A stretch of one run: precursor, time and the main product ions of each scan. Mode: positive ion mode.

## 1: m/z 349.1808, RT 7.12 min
101.9542:47% / 119.0851:71% / 122.0571:64% / 135.0110:60% / 136.0072:53% / 165.1134:41% / 194.1173:49% / 199.1040:54% / 219.0875:46% / 219.2142:63% / 239.1548:53% / 256.1014:52% / 256.8919:68% / 262.1498:48% / 269.9174:53% / 274.8937:57% / 293.2222:46% / 294.8705:52% / 296.1227:42% / 300.8504:49% / 302.8940:69% / 306.9112:64% / 329.1647:45% / 333.8754:43% / 337.2072:85% / 338.2205:100% / 339.2168:43% / 339.2424:51%

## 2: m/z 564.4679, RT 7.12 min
102.0687:6% / 178.1183:5% / 193.0844:4% / 193.1287:5% / 203.1116:4% / 221.1172:9% / 241.1502:5% / 247.1362:5% / 270.2816:67% / 271.2829:13% / 309.1676:5% / 321.2084:27% / 321.2504:5% / 323.2089:5% / 337.2033:5% / 343.2256:6% / 382.2666:7% / 408.1900:6% / 417.2423:5% / 424.4196:4% / 433.8481:6% / 475.2366:4% / 479.2800:8% / 489.0056:6% / 519.1450:8% / 546.4536:9% / 547.4534:11% / 564.4698:100%

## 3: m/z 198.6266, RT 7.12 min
96.0908:28% / 98.0417:28% / 107.0440:31% / 113.0448:28% / 118.9309:27% / 120.9536:27% / 131.0537:27% / 131.0742:28% / 131.1015:27% / 132.0581:26% / 132.0868:28% / 138.9556:41% / 140.9609:100% / 141.0265:42% / 141.9616:35% / 144.1396:28% / 150.1030:28% / 156.9622:44% / 158.0732:29% / 159.1046:46% / 168.1125:51% / 173.1231:28% / 173.1598:36% / 174.9739:96% / 176.9837:92% / 178.1156:30% / 179.0704:29% / 192.9904:33%

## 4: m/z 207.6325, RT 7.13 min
113.0629:14% / 122.0491:16% / 122.0685:19% / 131.0569:20% / 131.0708:18% / 132.0891:51% / 133.1032:13% / 135.0130:13% / 140.0788:27% / 141.0966:27% / 141.1283:37% / 146.1031:21% / 149.0802:13% / 150.1005:31% / 154.1027:27% / 159.0355:13% / 159.1055:100% / 160.1044:35% / 168.1108:47% / 169.1088:25% / 172.1153:17% / 173.0506:17% / 177.1167:20% / 178.1140:51% / 187.1191:89% / 195.0691:14% / 196.1251:21% / 199.0675:23%

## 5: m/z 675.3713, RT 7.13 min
165.1109:23% / 219.1376:25% / 321.2422:42% / 337.2012:39% / 343.2268:42% / 344.2429:24% / 349.1835:100% / 352.2568:23% / 355.2226:55% / 363.2871:23% / 369.2276:22% / 373.2299:26% / 374.2520:23% / 375.1673:22% / 376.3268:70% / 377.2634:33% / 378.7763:22% / 379.1870:24% / 379.2878:25% / 380.2418:22% / 405.2199:23% / 420.2601:23% / 450.2288:29% / 473.1807:32% / 474.2046:22% / 635.4669:23% / 646.4357:22% / 673.4156:25%

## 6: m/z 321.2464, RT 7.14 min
106.0087:57% / 108.0905:61% / 109.1088:59% / 113.0288:60% / 121.1025:55% / 121.8351:65% / 123.1141:55% / 124.1260:61% / 124.9878:62% / 125.0300:56% / 131.0742:67% / 141.0289:64% / 147.1176:66% / 179.0731:95% / 181.0877:79% / 183.0659:60% / 185.0657:62% / 195.0709:76% / 197.0878:100% / 201.1233:55% / 207.0904:57% / 211.1004:61% / 215.0952:58% / 246.1517:63% / 261.0972:59% / 297.0995:58% / 309.2271:64% / 321.2425:75%

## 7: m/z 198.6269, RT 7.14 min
97.1020:61% / 108.0367:43% / 116.0532:45% / 120.0928:42% / 122.0701:45% / 123.1213:44% / 131.0549:45% / 131.0748:88% / 132.0885:83% / 137.0746:41% / 140.0802:95% / 141.0946:53% / 142.1276:45% / 150.0975:91% / 151.1006:49% / 153.0838:44% / 154.0999:49% / 158.9742:70% / 159.1057:100% / 160.1051:46% / 168.1083:68% / 169.1101:41% / 172.1102:80% / 173.0480:59% / 174.9702:80% / 183.1333:41% / 187.1192:68% / 195.1101:57%

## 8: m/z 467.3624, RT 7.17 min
107.0914:19% / 116.0811:19% / 125.1324:25% / 141.1293:71% / 149.1366:26% / 169.1229:19% / 179.1530:36% / 193.1598:43% / 226.2563:18% / 235.2419:25% / 245.2352:21% / 253.2584:22% / 263.2401:22% / 264.2647:18% / 281.2500:28% / 299.1648:19% / 299.2640:73% / 318.2355:100% / 319.2425:18% / 327.7436:18% / 337.2078:39% / 338.2088:44% / 340.2347:18% / 355.2197:90% / 356.2217:43% / 373.2304:94% / 399.0103:22% / 423.2355:21%

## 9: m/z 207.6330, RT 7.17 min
95.0846:19% / 104.0386:20% / 107.0852:20% / 108.0491:12% / 113.0614:16% / 120.9602:11% / 122.0535:12% / 124.9900:11% / 131.0734:38% / 132.0877:28% / 140.0809:22% / 141.0943:29% / 144.0798:14% / 148.0887:14% / 150.0995:41% / 151.0982:12% / 153.0209:29% / 159.1052:49% / 160.1018:20% / 163.1040:13% / 164.1176:11% / 165.1032:11% / 168.1116:21% / 169.1073:11% / 173.1284:12% / 178.1132:35% / 183.0659:16% / 187.1188:100%

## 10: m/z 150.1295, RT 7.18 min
118.0665:3% / 120.0816:21% / 134.0981:55% / 135.1059:100% / 136.1086:15% / 150.1295:11%

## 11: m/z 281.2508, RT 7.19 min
95.0877:100% / 98.9859:44% / 107.0872:44% / 109.0993:40% / 119.0907:52% / 123.0816:66% / 131.0902:51% / 140.9202:51% / 143.9652:47% / 152.9582:45% / 164.9370:53% / 167.1425:33% / 173.1336:44% / 180.9502:44% / 185.9097:58% / 189.9282:38% / 190.9004:49% / 197.0536:45% / 208.9965:45% / 211.0992:50% / 212.9160:45% / 216.9491:51% / 222.9813:50% / 228.2574:32% / 229.9262:68% / 230.9262:55% / 242.9057:49% / 249.9506:57%

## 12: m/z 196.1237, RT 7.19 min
97.0118:27% / 100.0501:31% / 107.0893:32% / 109.0610:19% / 110.0129:31% / 115.0392:23% / 115.9997:20% / 119.0807:27% / 131.0059:22% / 134.9462:20% / 134.9948:26% / 135.0734:26% / 136.9674:24% / 138.9508:85% / 138.9708:21% / 141.0430:35% / 141.0903:28% / 144.9387:18% / 156.9640:44% / 157.0539:23% / 163.1044:28% / 169.1140:30% / 172.9634:21% / 174.9753:100% / 175.0294:27% / 176.9806:25% / 187.1164:30% / 192.9932:25%

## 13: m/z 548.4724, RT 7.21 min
98.9800:10% / 134.9994:8% / 150.9637:7% / 194.9361:9% / 210.0797:7% / 219.1801:26% / 219.2024:10% / 221.1811:15% / 270.2822:40% / 288.3016:9% / 291.1912:9% / 305.2176:7% / 316.1563:8% / 343.2252:10% / 372.2549:10% / 390.1157:8% / 402.8118:8% / 420.3907:9% / 440.8569:9% / 468.2600:7% / 469.2079:10% / 471.2881:7% / 472.7971:7% / 478.3350:8% / 484.7986:7% / 530.4424:8% / 532.4822:8% / 548.4719:100%

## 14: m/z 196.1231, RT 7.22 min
91.0531:36% / 96.0537:28% / 98.9760:26% / 98.9958:23% / 100.9899:7% / 104.0406:31% / 120.9580:35% / 121.0302:34% / 138.9531:36% / 139.9500:36% / 143.0735:30% / 146.9752:29% / 148.8511:18% / 152.9534:29% / 154.0802:20% / 156.9611:100% / 157.9531:18% / 158.9727:17% / 159.1057:44% / 161.9677:32% / 172.1060:10% / 173.0891:22% / 174.9753:79% / 175.9680:20% / 188.9202:27% / 191.9523:38%

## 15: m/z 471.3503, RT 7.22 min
98.9760:14% / 188.1551:13% / 189.0488:13% / 189.0899:17% / 226.2503:13% / 266.1087:13% / 268.9799:12% / 271.1843:14% / 292.9002:15% / 296.8937:16% / 308.8492:15% / 309.1011:12% / 321.2766:41% / 337.2147:19% / 341.2357:15% / 346.8763:13% / 354.9250:19% / 355.0563:14% / 365.2536:14% / 371.2227:14% / 374.1272:14% / 377.2381:13% / 396.8585:13% / 419.8604:13% / 429.8365:12% / 462.2159:13% / 468.3461:12% / 471.3488:100%

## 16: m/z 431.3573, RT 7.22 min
98.9760:5% / 109.1012:8% / 123.0842:5% / 131.0947:5% / 132.0558:5% / 143.0878:5% / 151.0771:100% / 151.1503:5% / 152.0809:16% / 158.9677:4% / 159.1158:5% / 163.1451:5% / 177.0906:9% / 177.1369:9% / 191.1099:12% / 203.1083:6% / 217.1201:8% / 221.1175:11% / 227.1823:5% / 239.9403:5% / 246.1641:5% / 249.2463:5% / 274.9004:5% / 276.8991:5% / 294.9078:5% / 311.2975:8% / 312.9155:7% / 387.8705:5%

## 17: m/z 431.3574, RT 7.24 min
44.9512:4% / 107.0502:4% / 111.1178:6% / 123.0858:4% / 123.1198:5% / 146.0791:5% / 148.1138:5% / 151.0766:100% / 152.0811:10% / 165.0945:4% / 176.2031:5% / 177.0956:6% / 191.1046:6% / 203.1095:11% / 204.1230:4% / 221.1114:9% / 226.1037:5% / 240.9247:5% / 266.0828:5% / 274.2112:6% / 294.2899:4% / 298.3181:13% / 341.3902:6% / 342.2144:5% / 355.2229:6% / 387.8588:5% / 388.8432:5% / 429.3344:8%

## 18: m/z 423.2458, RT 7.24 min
98.9762:100% / 136.9232:17% / 144.9813:19% / 149.1401:21% / 162.9917:26% / 239.0963:16% / 240.8197:16% / 240.9247:17% / 247.0330:16% / 280.1719:22% / 305.0591:16% / 317.2284:32% / 322.9156:16% / 335.2310:37% / 336.2325:16% / 337.2231:18% / 340.1044:15% / 341.2247:19% / 342.8405:29% / 352.3651:18% / 355.2166:39% / 361.8574:16% / 363.2375:15% / 364.2253:29% / 373.2233:19% / 377.2426:43% / 378.2483:18% / 401.2635:16%

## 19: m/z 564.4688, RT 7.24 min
127.1463:11% / 133.0663:14% / 137.1282:11% / 232.9721:10% / 264.1579:13% / 265.1413:14% / 270.2816:100% / 271.2856:21% / 321.2068:11% / 321.8828:11% / 333.2139:12% / 339.3084:11% / 344.2127:11% / 388.9060:11% / 415.8369:12% / 426.8379:10% / 433.4834:10% / 451.2597:10% / 458.0494:10% / 467.3576:11% / 483.1699:13% / 487.2820:10% / 504.8119:10% / 546.4667:10% / 547.3324:9% / 561.3910:12% / 562.4274:16% / 564.4700:61%

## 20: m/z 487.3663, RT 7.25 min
138.1368:19% / 166.9652:23% / 168.9484:15% / 184.9774:17% / 238.9548:22% / 260.1462:14% / 274.0712:22% / 295.0927:24% / 305.0695:15% / 312.8880:17% / 323.2805:16% / 330.9376:29% / 332.1938:25% / 351.0998:23% / 354.8492:16% / 355.9456:16% / 358.2886:25% / 373.2347:20% / 380.9873:20% / 382.8114:16% / 387.1105:14% / 420.1866:15% / 421.2072:14% / 421.3052:17% / 426.3529:19% / 427.3356:17% / 485.3114:17% / 487.3723:100%

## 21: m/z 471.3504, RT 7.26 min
93.0734:58% / 140.9651:48% / 185.0802:46% / 200.9617:46% / 215.1843:51% / 221.1929:53% / 254.1147:39% / 264.9607:39% / 275.1974:67% / 295.1953:39% / 297.8925:44% / 301.2095:59% / 309.6647:53% / 317.2047:41% / 321.2226:47% / 335.2441:42% / 338.2058:41% / 345.1845:50% / 362.0619:46% / 364.9950:53% / 385.2606:53% / 386.3434:47% / 392.8209:44% / 392.8722:53% / 404.3311:47% / 430.8934:58% / 434.2752:54% / 471.3499:100%

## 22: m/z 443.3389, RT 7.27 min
123.1125:10% / 161.0193:14% / 172.1373:13% / 174.1485:9% / 177.1660:9% / 201.1705:9% / 221.2018:9% / 231.2227:10% / 242.9088:13% / 256.8504:13% / 261.1840:9% / 277.1123:12% / 296.8732:10% / 298.3323:13% / 314.2025:10% / 316.3227:10% / 322.2221:13% / 322.8512:12% / 338.8713:10% / 343.1944:11% / 344.8333:11% / 355.2176:10% / 356.8661:16% / 359.2607:10% / 378.2381:9% / 382.2820:11% / 407.3219:9% / 443.3383:100%

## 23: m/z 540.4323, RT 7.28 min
169.0865:20% / 197.0839:29% / 211.0963:8% / 226.0528:9% / 270.2813:76% / 271.2835:14% / 274.9749:8% / 288.2908:12% / 297.1757:25% / 333.1485:8% / 344.2238:7% / 349.9931:9% / 368.9676:11% / 377.2363:10% / 395.9867:11% / 400.7175:8% / 439.4874:10% / 451.4881:8% / 466.8227:8% / 468.8329:8% / 479.3061:8% / 480.4920:7% / 481.3749:27% / 482.3797:16% / 508.1756:9% / 537.2570:7% / 538.4084:10% / 540.4305:100%

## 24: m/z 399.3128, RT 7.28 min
133.1053:13% / 137.0257:15% / 165.0316:11% / 166.0738:17% / 194.9361:12% / 243.1043:13% / 272.9142:12% / 281.1769:16% / 296.8732:11% / 299.1923:12% / 300.9091:12% / 304.1873:15% / 310.8531:15% / 311.2939:14% / 317.0629:12% / 317.1973:16% / 319.1904:23% / 327.8986:15% / 329.8942:15% / 330.8996:12% / 332.0778:15% / 335.2332:13% / 340.8976:13% / 355.2063:12% / 363.2329:12% / 366.8681:12% / 389.1336:14% / 399.3129:100%

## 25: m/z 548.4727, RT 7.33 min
117.9606:5% / 166.0225:4% / 177.0256:5% / 188.0705:4% / 195.0779:5% / 203.1485:4% / 214.9566:4% / 219.1772:32% / 220.1813:14% / 221.1899:6% / 226.9424:4% / 270.2807:90% / 271.2845:22% / 272.2892:5% / 286.1160:5% / 288.2902:9% / 305.2122:4% / 327.3870:6% / 373.1808:4% / 393.8313:6% / 414.5109:4% / 426.8790:5% / 432.8538:4% / 476.8171:4% / 484.7679:4% / 498.3401:4% / 539.6075:5% / 548.4712:100%

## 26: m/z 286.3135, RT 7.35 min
109.1005:37% / 114.9176:41% / 116.0640:43% / 139.8967:12% / 169.0545:12% / 176.8959:24% / 178.9080:32% / 180.0678:24% / 183.8989:37% / 198.8878:50% / 198.9158:100% / 198.9355:48% / 200.9250:27% / 208.9245:31% / 213.9133:56% / 216.9221:40% / 216.9717:15% / 230.9504:44% / 234.9275:67% / 236.9286:40% / 238.9363:47% / 253.9783:16% / 261.9340:48% / 271.9353:38%

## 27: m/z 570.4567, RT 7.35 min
140.1510:15% / 165.0674:17% / 203.1485:16% / 213.1659:16% / 220.9384:17% / 233.0876:19% / 243.1726:14% / 247.0986:14% / 265.8458:17% / 270.2817:100% / 271.2849:14% / 288.9338:18% / 316.3475:20% / 337.1234:14% / 364.8658:20% / 368.8453:15% / 373.2231:16% / 378.1491:13% / 452.7872:14% / 453.2108:14% / 455.8457:14% / 485.2413:14% / 487.3347:16% / 488.3281:19% / 503.7929:22% / 514.3269:18% / 518.7959:18% / 570.4532:18%

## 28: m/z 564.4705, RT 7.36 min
102.0929:24% / 124.0528:18% / 139.0811:29% / 158.9677:21% / 219.1735:100% / 220.1818:24% / 221.1248:21% / 222.9189:18% / 226.9514:28% / 244.2600:19% / 265.1389:23% / 270.2793:92% / 271.2805:29% / 310.1938:21% / 350.2650:18% / 407.3862:23% / 419.0778:20% / 427.2697:18% / 462.7723:17% / 464.2077:27% / 472.8404:17% / 473.8146:19% / 491.7954:20% / 506.0154:26% / 508.4043:68% / 531.7678:17% / 536.4593:20% / 564.4673:76%

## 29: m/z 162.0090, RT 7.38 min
115.9709:43% / 116.9339:28% / 120.0840:38% / 126.0133:27% / 127.9420:40% / 134.0932:70% / 134.9403:20% / 135.0780:18% / 135.1047:100% / 140.9745:40% / 144.0775:25% / 145.0631:35% / 145.0721:31% / 146.0959:35% / 148.1163:28% / 149.1231:33% / 154.9634:24%

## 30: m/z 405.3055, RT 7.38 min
95.0867:10% / 123.0821:11% / 151.0763:100% / 151.1104:9% / 152.0806:16% / 157.0190:10% / 177.0950:12% / 184.0728:11% / 191.1096:14% / 193.1121:9% / 195.0974:11% / 198.1307:9% / 207.1248:9% / 214.9420:14% / 222.9219:10% / 225.9601:9% / 226.9424:10% / 232.9235:23% / 235.9280:11% / 283.1914:12% / 287.1606:9% / 294.1977:9% / 300.8745:12% / 308.0663:16% / 309.1746:10% / 323.8640:9% / 339.2278:11% / 358.2209:10%
